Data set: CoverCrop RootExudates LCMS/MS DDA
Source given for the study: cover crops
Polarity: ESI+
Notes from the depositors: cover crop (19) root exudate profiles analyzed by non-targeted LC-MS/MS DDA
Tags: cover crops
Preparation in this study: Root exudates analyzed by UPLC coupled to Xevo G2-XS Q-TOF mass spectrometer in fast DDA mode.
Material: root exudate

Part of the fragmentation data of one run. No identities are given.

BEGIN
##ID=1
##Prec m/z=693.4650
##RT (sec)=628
| mz | INTENSITY |
| ---: | ---: |
| 193.099 | 1 |
| 412.934 | 1 |
| 427.100 | 1 |
| 486.491 | 1 |
| 502.529 | 1 |
| 579.157 | 2 |
| 601.195 | 1 |
| 612.075 | 1 |
| 612.934 | 1 |
| 617.029 | 1 |
| 647.189 | 1 |
| 647.304 | 3 |
| 693.473 | 100 |
END

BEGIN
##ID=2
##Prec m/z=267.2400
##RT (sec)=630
| mz | INTENSITY |
| ---: | ---: |
| 67.058 | 6 |
| 77.041 | 6 |
| 80.977 | 7 |
| 81.069 | 25 |
| 95.086 | 15 |
| 95.094 | 8 |
| 98.985 | 100 |
| 107.061 | 9 |
| 110.104 | 8 |
| 121.062 | 8 |
| 123.037 | 11 |
| 123.126 | 7 |
| 137.093 | 7 |
| 151.058 | 7 |
| 156.891 | 17 |
| 156.897 | 5 |
| 161.112 | 6 |
| 184.893 | 6 |
| 249.170 | 8 |
| 251.132 | 8 |
END

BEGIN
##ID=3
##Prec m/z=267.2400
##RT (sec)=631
| mz | INTENSITY |
| ---: | ---: |
| 81.069 | 10 |
| 93.071 | 4 |
| 95.086 | 5 |
| 95.092 | 11 |
| 98.986 | 100 |
| 109.101 | 4 |
| 140.984 | 5 |
| 189.049 | 11 |
| 209.046 | 5 |
| 226.165 | 7 |
| 265.144 | 4 |
END

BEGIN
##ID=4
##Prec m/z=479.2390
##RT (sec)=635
| mz | INTENSITY |
| ---: | ---: |
| 135.081 | 5 |
| 156.056 | 85 |
| 157.059 | 15 |
| 183.085 | 6 |
| 203.066 | 7 |
| 205.030 | 10 |
| 205.044 | 5 |
| 206.036 | 16 |
| 207.043 | 5 |
| 255.023 | 7 |
| 317.155 | 17 |
| 317.176 | 14 |
| 318.165 | 100 |
| 319.168 | 20 |
| 319.235 | 7 |
| 348.256 | 5 |
| 366.139 | 4 |
| 367.133 | 35 |
| 367.169 | 24 |
| 368.139 | 19 |
| 390.077 | 8 |
| 445.313 | 5 |
END

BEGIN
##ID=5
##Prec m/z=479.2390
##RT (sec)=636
| mz | INTENSITY |
| ---: | ---: |
| 143.036 | 6 |
| 143.043 | 5 |
| 155.048 | 7 |
| 156.057 | 97 |
| 157.063 | 23 |
| 205.021 | 6 |
| 205.032 | 20 |
| 206.035 | 19 |
| 268.134 | 8 |
| 279.150 | 6 |
| 282.882 | 6 |
| 283.100 | 6 |
| 295.929 | 6 |
| 317.148 | 30 |
| 317.157 | 15 |
| 318.164 | 88 |
| 319.163 | 22 |
| 319.179 | 6 |
| 355.057 | 12 |
| 366.140 | 7 |
| 367.137 | 100 |
| 368.143 | 7 |
| 368.155 | 8 |
| 371.172 | 19 |
| 373.920 | 5 |
| 398.330 | 17 |
| 418.291 | 6 |
| 456.269 | 8 |
END

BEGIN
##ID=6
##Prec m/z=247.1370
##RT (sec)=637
| mz | INTENSITY |
| ---: | ---: |
| 79.052 | 4 |
| 107.062 | 6 |
| 109.064 | 4 |
| 116.932 | 5 |
| 121.107 | 6 |
| 124.086 | 70 |
| 124.093 | 100 |
| 141.075 | 11 |
| 148.087 | 16 |
| 165.115 | 15 |
| 166.125 | 5 |
| 171.009 | 4 |
| 188.150 | 4 |
| 228.043 | 5 |
| 229.195 | 5 |
END

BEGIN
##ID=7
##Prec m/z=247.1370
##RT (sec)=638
| mz | INTENSITY |
| ---: | ---: |
| 83.061 | 5 |
| 83.067 | 7 |
| 91.057 | 8 |
| 107.084 | 5 |
| 124.087 | 100 |
| 124.095 | 38 |
| 125.097 | 8 |
| 131.077 | 5 |
| 148.087 | 4 |
| 148.095 | 10 |
| 151.116 | 15 |
| 190.126 | 5 |
| 201.049 | 5 |
END

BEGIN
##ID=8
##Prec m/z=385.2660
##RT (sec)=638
| mz | INTENSITY |
| ---: | ---: |
| 120.898 | 32 |
| 123.045 | 33 |
| 127.008 | 33 |
| 167.108 | 33 |
| 182.850 | 35 |
| 219.031 | 32 |
| 251.127 | 53 |
| 253.088 | 39 |
| 261.159 | 58 |
| 264.110 | 39 |
| 264.912 | 53 |
| 283.267 | 88 |
| 324.330 | 53 |
| 344.212 | 100 |
| 344.235 | 53 |
| 358.311 | 35 |
END

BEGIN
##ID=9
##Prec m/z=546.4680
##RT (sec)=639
| mz | INTENSITY |
| ---: | ---: |
| 64.985 | 49 |
| 95.087 | 19 |
| 108.082 | 22 |
| 193.206 | 36 |
| 194.191 | 18 |
| 226.956 | 21 |
| 229.070 | 19 |
| 285.096 | 19 |
| 286.245 | 18 |
| 325.923 | 20 |
| 330.944 | 18 |
| 338.028 | 18 |
| 342.286 | 20 |
| 344.224 | 19 |
| 374.885 | 30 |
| 459.958 | 26 |
| 468.070 | 18 |
| 492.452 | 21 |
| 500.281 | 18 |
| 505.267 | 18 |
| 528.480 | 39 |
| 528.504 | 100 |
| 529.478 | 57 |
END

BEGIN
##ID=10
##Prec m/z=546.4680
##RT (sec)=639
| mz | INTENSITY |
| ---: | ---: |
| 69.067 | 14 |
| 133.068 | 17 |
| 165.162 | 13 |
| 173.137 | 26 |
| 177.165 | 25 |
| 178.977 | 17 |
| 193.204 | 30 |
| 199.142 | 40 |
| 242.848 | 13 |
| 254.208 | 17 |
| 343.232 | 13 |
| 417.804 | 16 |
| 505.325 | 14 |
| 528.475 | 18 |
| 528.492 | 100 |
| 529.491 | 36 |
| 543.843 | 14 |
END

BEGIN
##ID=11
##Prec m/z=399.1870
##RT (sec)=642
| mz | INTENSITY |
| ---: | ---: |
| 84.043 | 35 |
| 131.007 | 42 |
| 171.009 | 48 |
| 239.091 | 35 |
| 288.912 | 37 |
| 311.119 | 54 |
| 315.158 | 37 |
| 316.154 | 37 |
| 316.170 | 35 |
| 321.172 | 37 |
| 330.251 | 46 |
| 358.157 | 42 |
| 359.137 | 48 |
| 359.223 | 44 |
| 369.406 | 100 |
END

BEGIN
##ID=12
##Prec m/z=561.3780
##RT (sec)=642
| mz | INTENSITY |
| ---: | ---: |
| 216.922 | 58 |
| 265.144 | 58 |
| 290.828 | 65 |
| 304.806 | 71 |
| 352.129 | 65 |
| 396.393 | 90 |
| 401.060 | 65 |
| 463.191 | 84 |
| 474.059 | 77 |
| 515.381 | 100 |
END
